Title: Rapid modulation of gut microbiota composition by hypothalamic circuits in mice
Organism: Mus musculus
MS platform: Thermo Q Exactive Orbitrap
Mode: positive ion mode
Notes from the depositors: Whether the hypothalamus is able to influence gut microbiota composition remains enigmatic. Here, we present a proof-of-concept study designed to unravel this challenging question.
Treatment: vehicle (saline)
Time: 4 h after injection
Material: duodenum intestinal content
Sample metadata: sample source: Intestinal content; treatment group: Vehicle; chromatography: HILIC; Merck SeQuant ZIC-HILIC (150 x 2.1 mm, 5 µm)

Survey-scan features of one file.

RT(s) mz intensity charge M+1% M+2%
1367 112.0393 3.1e4 - - -
1370 88.0757 8.4e5 - - -
1370 150.0583 8.1e5 - - -
1370 92.0368 3.2e4 - - -
1379 115.0695 1.3e6 - - -
1379 90.9766 1.4e5 - - -
1379 114.0338 8.2e4 - - -
1379 230.9148 4.5e4 - - -
1379 239.6420 4.1e4 - - -
1379 240.1440 2.8e4 - - -
1383 130.1590 8.3e5 - - -
1383 135.0028 6.6e4 - - -
1383 142.9385 3.6e4 - - -
1383 134.9664 3.0e4 - - -
1399 104.0706 1.3e6 - - -
1399 286.6915 4.2e4 - - -
1399 204.1230 2.9e4 - - -
1402 83.0404 1.2e5 - - -
1402 175.9542 9.3e4 - - -
1402 158.9640 7.5e4 - - -
1402 183.0877 3.3e4 - - -
1402 202.1438 2.9e4 - - -
1405 79.9898 5.5e5 - - -
1405 141.1134 4.9e5 - - -
1405 238.0991 6.8e4 - - -
1405 254.6528 6.1e4 - - -
1405 376.3413 4.0e4 - - -
1405 393.2969 4.0e4 - - -
1405 149.0710 3.2e4 - - -
1405 663.5734 3.1e4 - - -
1405 208.1331 3.0e4 - - -
1405 107.0604 3.0e4 - - -
1405 388.3414 2.9e4 - - -
1415 118.0661 1.2e5 - - -
1415 222.1487 6.2e4 - - -
1415 213.1232 4.8e4 - - -
1415 192.0766 4.3e4 - - -
1415 227.1388 3.5e4 - - -
1415 241.1544 3.1e4 - - -
1418 144.9821 1.4e6 - - -
1418 115.0695 1.2e6 - - -
1418 130.1590 7.9e5 - - -
1418 141.1134 4.9e5 - - -
1418 114.0996 6.9e4 - - -
1418 662.5713 5.6e4 - - -
1418 75.0917 5.0e4 - - -
1418 179.1178 2.9e4 - - -
1418 210.1237 2.8e4 - - -
1428 130.1590 7.9e5 - - -
1428 114.0623 1.9e5 - - -
1428 200.9966 8.8e4 - - -
1428 635.5438 6.2e4 - - -
1428 114.0344 5.5e4 - - -
1428 111.0202 2.8e4 - - -
1431 74.0965 1.8e6 - - -
1431 184.9855 5.0e5 1 6 39
1431 199.0011 2.2e5 - - -
1431 226.0119 2.0e5 - - -
1431 139.9879 1.9e5 - - -
1431 201.9756 1.4e5 - - -
1431 181.0143 8.4e4 - - -
1431 243.0020 8.2e4 - - -
1431 228.0074 6.6e4 - - -
1431 215.9837 5.2e4 - - -
1431 183.0099 3.8e4 - - -
1431 244.9975 2.8e4 - - -
1434 141.9833 7.5e4 - - -
1434 217.9791 3.8e4 - - -
1437 211.9463 3.5e4 - - -
1447 203.9711 6.2e4 - - -
1450 150.0583 7.8e5 - - -
1450 118.0662 7.5e4 - - -
1450 114.0717 6.7e4 - - -
1450 224.1279 3.1e4 - - -
1453 151.0964 1.5e5 - - -
1453 114.0334 7.6e4 - - -
1453 111.0442 4.4e4 - - -
1453 173.0433 3.2e4 - - -
1453 112.0393 3.1e4 - - -
1453 180.0874 3.0e4 - - -
1453 164.0918 2.9e4 - - -
1457 88.0757 8.9e5 - - -
1457 83.0398 1.3e5 - - -
1457 195.9934 5.5e4 - - -
1457 114.0583 3.2e4 - - -
1457 95.0633 3.0e4 - - -
1463 291.0326 2.9e4 - - -
1463 120.0948 2.9e4 - - -
1463 420.3102 2.8e4 - - -
1466 137.0458 1.7e6 - - -
1476 74.0965 1.7e6 - - -
1476 130.1590 8.3e5 - - -
1476 141.1134 4.5e5 - - -
1476 225.2072 1.2e5 - - -
1476 227.9254 4.8e4 - - -
1476 131.5335 4.4e4 - - -
1476 226.9360 4.4e4 - - -
1476 114.0731 3.8e4 - - -
1476 758.5673 3.3e4 - - -
1476 441.3395 3.0e4 - - -
